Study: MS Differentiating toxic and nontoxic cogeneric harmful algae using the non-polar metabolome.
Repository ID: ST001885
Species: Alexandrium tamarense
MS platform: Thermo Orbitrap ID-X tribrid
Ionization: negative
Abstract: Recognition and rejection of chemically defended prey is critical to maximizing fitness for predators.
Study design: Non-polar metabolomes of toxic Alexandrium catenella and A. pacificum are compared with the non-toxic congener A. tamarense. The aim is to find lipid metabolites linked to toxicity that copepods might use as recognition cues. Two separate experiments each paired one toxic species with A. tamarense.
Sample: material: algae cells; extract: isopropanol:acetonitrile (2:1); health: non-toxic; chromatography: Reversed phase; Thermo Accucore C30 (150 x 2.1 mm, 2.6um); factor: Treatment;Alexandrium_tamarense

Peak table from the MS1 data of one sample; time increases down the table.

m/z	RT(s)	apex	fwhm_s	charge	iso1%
681.389	147	1.7e5	2	-	-
509.422	147	1.6e5	6	-	-
1297.622	147	1.6e5	3	-	-
665.355	147	1.6e5	4	-	-
697.406	147	1.5e5	5	-	-
836.553	147	1.4e5	5	-	-
603.365	147	1.4e5	3	-	-
641.427	147	1.3e5	3	-	-
845.419	147	1.3e5	5	-	-
455.192	147	1.3e5	2	-	-
616.349	147	1.3e5	3	-	-
687.386	147	1.2e5	4	-	-
192.989	147	1.1e5	9	-	-
928.557	147	1.1e5	13	-	-
391.001	147	1.1e5	5	-	-
618.364	147	3.9e5	3	-	-
438.267	147	3.3e5	3	1	29
655.159	147	2.5e5	3	-	-
842.564	147	2.2e5	7	1	64
441.370	147	1.5e5	3	-	-
728.458	147	1.4e5	3	-	-
755.404	147	1.4e5	6	-	-
703.443	147	1.3e5	8	-	-
423.007	147	1.3e5	11	-	-
814.487	147	1.2e5	6	-	-
323.013	147	1.1e5	9	-	-
1000.637	147	1.0e5	12	-	-
970.627	148	4.7e5	4	1	56
695.453	148	4.1e5	4	1	53
710.425	148	3.1e5	3	-	-
449.270	148	1.3e5	2	-	-
803.474	148	1.2e5	7	-	-
929.542	148	1.1e5	7	-	-
865.544	148	1.0e5	12	-	-
910.569	148	2.8e5	3	1	40
903.526	148	2.7e5	4	1	65
862.569	148	2.1e5	4	1	68
291.008	148	1.4e5	6	-	-
623.142	148	1.4e5	4	-	-
259.002	148	1.1e5	9	-	-
962.622	148	1.0e5	3	-	-
487.020	148	9.8e4	10	-	-
405.268	149	2.0e5	4	-	-
441.203	149	1.7e5	3	-	-
930.574	149	4.0e5	4	1	68
755.470	149	3.8e5	3	1	39
683.417	149	3.1e5	7	1	39
613.395	149	2.2e5	9	-	-
804.527	149	1.4e5	4	-	-
969.574	149	1.4e5	9	-	-
841.475	149	1.0e5	6	-	-
313.275	149	1.0e5	5	-	-
1265.983	149	9.6e4	12	-	-
845.471	150	5.8e5	4	-	-
485.349	150	3.8e5	4	1	26
830.543	150	3.6e5	4	1	53
595.421	150	3.4e5	4	1	42
548.361	150	2.8e5	3	1	27
952.546	150	2.5e5	4	2	79
683.391	150	1.7e5	4	-	-
631.396	150	1.6e5	4	1	42
1135.571	150	1.1e5	3	-	-
856.437	150	1.1e5	4	-	-
657.375	151	4.3e5	4	1	54
742.444	151	4.0e5	4	1	34
659.391	151	3.1e5	5	1	33
299.099	151	2.3e5	12	-	-
1019.590	151	1.9e5	6	-	-
674.448	151	1.7e5	4	-	-
1299.639	151	1.5e5	4	1	82
913.601	151	1.3e5	5	1	56
345.104	151	1.1e5	11	-	-
744.454	151	4.1e5	3	1	43
781.420	151	3.0e5	3	1	56
912.562	151	2.9e5	6	-	-
667.422	151	2.3e5	6	1	42
513.381	151	2.0e5	3	-	-
311.259	151	2.0e5	5	-	-
1365.976	151	1.9e5	40	-	-
373.010	151	1.4e5	25	-	-
872.575	151	1.3e5	6	-	-
527.339	151	1.3e5	3	-	-
699.386	151	1.2e5	11	-	-
716.422	151	9.6e4	2	-	-
327.290	152	4.7e5	4	1	19
898.605	152	3.9e5	3	1	54
962.637	152	3.7e5	3	1	84
488.266	152	2.5e5	3	-	-
995.193	152	1.7e5	3	-	-
815.508	152	1.5e5	4	-	-
518.326	152	1.4e5	3	-	-
537.323	152	1.4e5	4	-	-
481.427	152	1.3e5	9	-	-
1109.171	152	1.2e5	3	-	-
471.312	152	1.0e5	2	-	-
772.454	152	5.4e5	4	1	49
951.553	152	5.3e5	3	1	44
1029.569	152	3.4e5	3	1	69
819.490	152	3.1e5	4	1	49
681.458	152	2.2e5	8	1	37
776.383	152	1.6e5	3	-	-
671.391	152	1.5e5	5	-	-
355.019	152	1.4e5	8	-	-
1020.593	152	1.4e5	6	-	-
341.004	152	1.2e5	7	-	-
789.493	152	9.7e4	3	-	-
1137.586	153	5.2e5	3	1	67
917.542	153	3.7e5	3	1	68
961.582	153	2.9e5	4	1	58
521.328	153	2.8e5	4	1	33
880.595	153	2.6e5	3	1	37
1207.643	153	1.8e5	2	-	-
803.495	153	1.3e5	4	-	-
627.411	153	1.2e5	6	-	-
308.998	153	9.9e4	13	-	-
655.443	153	5.0e5	3	1	40
876.585	153	4.5e5	8	1	51
874.569	153	2.5e5	4	1	55
669.376	153	1.2e5	6	-	-
961.518	154	5.0e5	3	1	51
327.254	154	2.4e5	3	-	-
685.432	154	2.1e5	3	1	55
613.385	154	1.6e5	5	1	64
801.501	154	1.3e5	3	-	-
884.574	154	1.2e5	3	-	-
871.591	154	1.2e5	3	1	52
684.451	154	3.1e5	4	1	49
1623.924	154	2.0e5	3	1	116
653.381	154	1.5e5	8	-	-
903.657	154	1.3e5	3	1	77
737.464	154	9.7e4	3	1	59
727.418	155	1.7e5	6	-	-
919.547	155	1.5e5	5	1	67
650.463	155	1.3e5	4	-	-
1712.959	155	1.3e5	2	-	-
669.437	155	1.2e5	4	-	-
881.510	155	1.1e5	4	-	-
843.490	155	1.1e5	8	-	-
484.365	155	1.1e5	2	-	-
775.456	155	1.0e5	3	-	-
1087.495	156	4.7e5	3	1	103
977.599	156	4.6e5	3	1	67
927.512	156	4.3e5	4	1	64
1856.031	156	3.9e5	3	1	138
655.421	156	3.1e5	2	1	45
641.381	156	2.2e5	9	-	-
990.507	156	1.8e5	3	-	-
868.507	156	1.3e5	4	-	-
641.427	156	1.3e5	3	-	-
981.582	156	1.2e5	5	1	50
694.490	156	9.6e4	3	-	-
1685.941	156	3.3e5	3	1	118
831.491	156	2.7e5	3	1	58
882.559	156	1.8e5	6	1	64
299.259	156	1.7e5	7	-	-
473.307	156	1.3e5	3	-	-
509.369	156	1.3e5	7	-	-
785.506	156	1.1e5	4	-	-
1162.920	157	3.4e5	4	1	44
423.384	157	2.5e5	3	-	-
767.510	157	2.4e5	5	1	36
810.516	157	1.6e5	2	1	50
986.515	157	1.5e5	2	-	-
896.590	157	1.4e5	4	1	78
869.510	157	1.4e5	3	-	-
853.580	157	4.4e5	4	-	-
475.328	157	3.4e5	4	1	27
894.541	157	2.8e5	3	1	21
619.345	157	2.4e5	2	-	-
477.344	157	2.4e5	3	-	-
1009.208	157	2.3e5	3	-	-
655.396	157	2.3e5	4	-	-
886.554	157	1.7e5	3	-	-
1033.575	157	1.6e5	8	1	79
786.450	157	1.6e5	5	-	-
855.559	157	1.5e5	4	-	-
683.427	157	1.2e5	3	-	-
453.395	157	1.2e5	4	-	-
463.310	157	1.2e5	4	-	-
439.391	157	1.1e5	2	-	-
890.601	157	1.1e5	3	1	69
1801.052	157	1.0e5	2	1	88
495.443	157	1.0e5	4	-	-
355.158	158	6.2e5	2	-	-
1905.051	158	5.8e5	5	-	-
375.315	158	4.4e5	3	1	26
159.975	158	2.7e5	2	-	-
761.488	158	2.6e5	4	1	35
499.322	158	2.5e5	2	-	-
897.570	158	2.2e5	8	1	70
1859.044	158	2.2e5	5	-	-
773.448	158	2.1e5	3	-	-
913.509	158	1.6e5	5	-	-
739.418	158	1.3e5	4	-	-
664.479	158	5.6e5	3	1	38
729.178	158	4.5e5	3	1	39
1014.535	158	3.8e5	3	1	60
1894.066	158	1.3e5	2	-	-
686.410	158	1.3e5	13	-	-
1091.516	159	2.7e5	6	-	-
722.424	159	2.6e5	6	-	-
755.474	159	2.4e5	6	1	51
811.464	159	1.8e5	7	-	-
984.261	159	1.9e5	5	-	-
966.917	159	1.9e5	5	-	-
667.479	159	1.5e5	8	1	48
959.004	159	1.1e5	4	-	-
967.907	159	1.1e5	4	-	-
244.011	159	9.9e4	3	-	-
1186.772	160	2.5e5	3	-	-
902.549	160	2.3e5	5	1	55
1185.768	160	2.0e5	4	-	-
788.485	160	1.4e5	4	-	-
992.488	160	1.3e5	4	-	-
985.278	160	1.1e5	4	-	-
721.420	161	6.6e5	5	-	-
885.570	161	1.2e5	5	-	-
585.400	161	1.0e5	4	-	-
992.522	161	3.4e5	6	1	87
763.438	161	3.0e5	3	-	-
998.540	161	2.7e5	6	1	49
748.429	161	2.5e5	3	-	-
981.582	161	2.1e5	5	1	73
883.591	161	1.5e5	7	1	58
1003.528	161	1.4e5	4	-	-
673.344	161	1.3e5	5	-	-
717.435	161	1.2e5	8	-	-
255.233	161	1.2e5	7	-	-
173.436	162	3.2e5	4	-	-
967.513	162	2.5e5	4	-	-
860.376	162	2.4e5	3	-	-
672.488	162	1.8e5	4	-	-
825.472	162	1.1e5	5	1	59
173.435	162	3.2e5	7	-	-
735.449	162	2.4e5	9	1	69
719.453	162	2.0e5	3	-	-
930.511	162	1.8e5	6	1	63
597.390	162	1.7e5	6	-	-
687.448	162	1.6e5	4	-	-
725.440	162	1.3e5	3	-	-
749.484	162	1.3e5	4	-	-
900.569	162	1.3e5	4	-	-
897.606	162	1.2e5	6	-	-
987.532	162	1.1e5	4	-	-
769.466	163	5.1e5	4	1	51
669.458	163	3.2e5	3	1	46
685.407	163	2.6e5	12	-	-
409.311	163	2.0e5	2	-	-
922.570	163	1.4e5	2	-	-
281.249	163	1.2e5	6	-	-
1303.670	163	4.4e5	3	1	73
853.478	163	3.4e5	3	1	51
839.520	163	3.2e5	4	-	-
1017.471	163	1.9e5	3	-	-
943.612	163	1.9e5	4	1	79
643.396	163	1.8e5	3	-	-
905.531	163	1.7e5	7	-	-
736.405	163	1.7e5	3	-	-
713.402	163	1.6e5	7	-	-
933.593	163	1.6e5	3	-	-
695.391	163	1.6e5	4	-	-
676.464	163	1.6e5	3	-	-
913.601	163	1.5e5	4	1	86
714.498	163	1.3e5	4	-	-
479.339	163	1.3e5	3	-	-
581.369	163	1.2e5	3	-	-
898.554	163	1.1e5	3	-	-
522.381	164	5.5e5	3	-	-
774.516	164	5.4e5	3	1	41
732.434	164	5.3e5	3	1	63
809.449	164	4.5e5	3	1	55
836.532	164	4.3e5	3	1	64
668.510	164	4.2e5	5	1	64
837.549	164	4.0e5	7	1	50
508.365	164	3.7e5	3	1	35
869.575	164	3.5e5	4	1	56
381.174	164	3.4e5	2	-	-
159.975	164	3.3e5	3	-	-
867.559	164	2.8e5	3	1	59
734.413	164	2.8e5	3	-	-
854.583	164	2.7e5	4	-	-
576.430	164	2.6e5	3	-	-
775.477	164	2.6e5	2	-	-
1162.919	164	2.6e5	3	-	-
649.408	164	2.5e5	2	-	-
746.414	164	2.2e5	2	-	-
870.454	164	2.1e5	3	-	-
669.412	164	2.0e5	4	-	-
477.326	164	1.8e5	7	-	-
684.488	164	1.5e5	2	1	66
627.401	164	1.3e5	4	-	-
156.981	164	1.2e5	3	-	-
681.458	164	1.1e5	2	-	-
683.391	164	1.1e5	6	-	-
395.275	164	4.6e5	2	-	-
637.385	164	4.5e5	4	1	40
855.595	164	4.2e5	3	1	47
623.452	164	4.1e5	7	-	-
737.464	164	4.0e5	3	1	37
757.466	164	3.6e5	3	1	71
857.506	164	3.1e5	6	-	-
878.591	164	2.9e5	4	-	-
1212.916	164	2.2e5	6	-	-
997.501	164	2.0e5	4	-	-
715.418	164	2.0e5	4	1	47
684.431	164	2.0e5	7	-	-
869.506	164	1.9e5	4	-	-
293.176	164	1.7e5	4	-	-
731.474	164	1.5e5	13	-	-
740.453	164	1.5e5	3	-	-
1262.913	164	1.1e5	4	-	-
731.413	164	1.1e5	2	-	-
684.505	164	1.0e5	3	-	-
727.417	164	1.0e5	3	-	-
1131.754	165	4.6e5	2	1	68
507.222	165	4.1e5	3	-	-
738.457	165	3.3e5	3	-	-
989.548	165	1.6e5	4	-	-
820.475	165	1.6e5	4	-	-
1643.050	165	1.4e5	6	1	138
1565.933	165	2.8e5	3	1	101
851.564	165	2.3e5	11	1	74
1554.934	165	1.2e5	4	-	-
713.438	165	1.2e5	4	-	-
663.365	165	1.2e5	4	-	-
923.447	166	2.8e5	4	1	49
1941.230	166	1.5e5	3	-	-
697.407	167	5.2e5	8	1	39
173.435	167	4.5e5	4	-	-
509.277	167	3.1e5	4	-	-
798.912	167	1.9e5	4	-	-
273.187	167	1.7e5	4	-	-
1628.060	167	1.7e5	4	-	-
696.488	167	1.4e5	7	-	-
683.428	167	5.3e5	7	-	-
1004.558	167	4.6e5	4	-	-
804.925	167	4.6e5	4	-	-
818.083	167	4.2e5	4	-	-
805.915	167	2.3e5	4	-	-
819.098	167	2.2e5	4	-	-
824.313	167	2.0e5	4	-	-
202.993	167	1.9e5	4	-	-
841.472	167	1.0e5	4	-	-
682.526	168	5.0e5	5	1	56
765.446	168	3.6e5	4	1	68
671.428	168	2.9e5	4	-	-
839.458	168	2.6e5	4	-	-
836.470	168	1.9e5	6	-	-
667.498	168	1.8e5	4	-	-
908.482	168	1.6e5	3	-	-
457.402	168	1.4e5	3	-	-
858.574	168	2.8e5	7	1	83
1112.923	168	1.8e5	2	-	-
835.467	168	1.6e5	4	-	-
1645.917	168	1.6e5	4	1	86
683.474	168	1.5e5	6	-	-
624.456	168	1.5e5	6	-	-
637.432	168	1.3e5	5	-	-
698.521	168	1.2e5	3	-	-
847.522	169	5.3e5	3	1	50
800.533	169	5.0e5	3	1	60
866.470	169	3.6e5	3	-	-
881.575	169	2.8e5	6	1	43
1013.549	169	2.5e5	3	1	66
721.468	169	2.4e5	5	-	-
924.585	169	2.2e5	2	-	-
871.522	169	1.8e5	4	-	-
837.460	169	1.7e5	3	-	-
947.579	169	1.5e5	5	-	-
1627.055	169	1.5e5	6	-	-
733.490	169	1.2e5	4	-	-
855.595	169	4.9e5	3	1	61
666.495	169	4.7e5	4	-	-
869.611	169	3.5e5	3	1	67
850.548	169	3.3e5	2	-	-
831.526	169	2.3e5	2	-	-
541.412	169	2.3e5	3	-	-
1465.970	169	1.8e5	9	-	-
673.407	169	1.6e5	6	-	-
805.525	169	1.6e5	3	-	-
838.547	169	1.2e5	2	-	-
1262.914	169	1.1e5	3	-	-
780.473	169	1.0e5	3	-	-
1771.033	170	4.4e5	2	-	-
702.480	170	2.5e5	3	-	-
967.665	170	2.3e5	2	-	-
689.463	170	1.5e5	7	-	-
664.479	170	1.4e5	2	-	-
820.475	170	1.6e5	9	-	-
931.689	171	4.5e5	3	1	67
957.559	171	4.5e5	4	-	-
788.486	171	4.0e5	4	-	-
173.436	171	3.6e5	7	-	-
641.417	171	3.2e5	4	-	-
727.454	171	3.0e5	6	-	-
711.423	171	1.4e5	3	-	-
993.536	172	5.2e5	6	-	-
768.478	172	4.1e5	6	-	-
1917.128	172	3.0e5	4	-	-
807.455	172	2.1e5	4	-	-
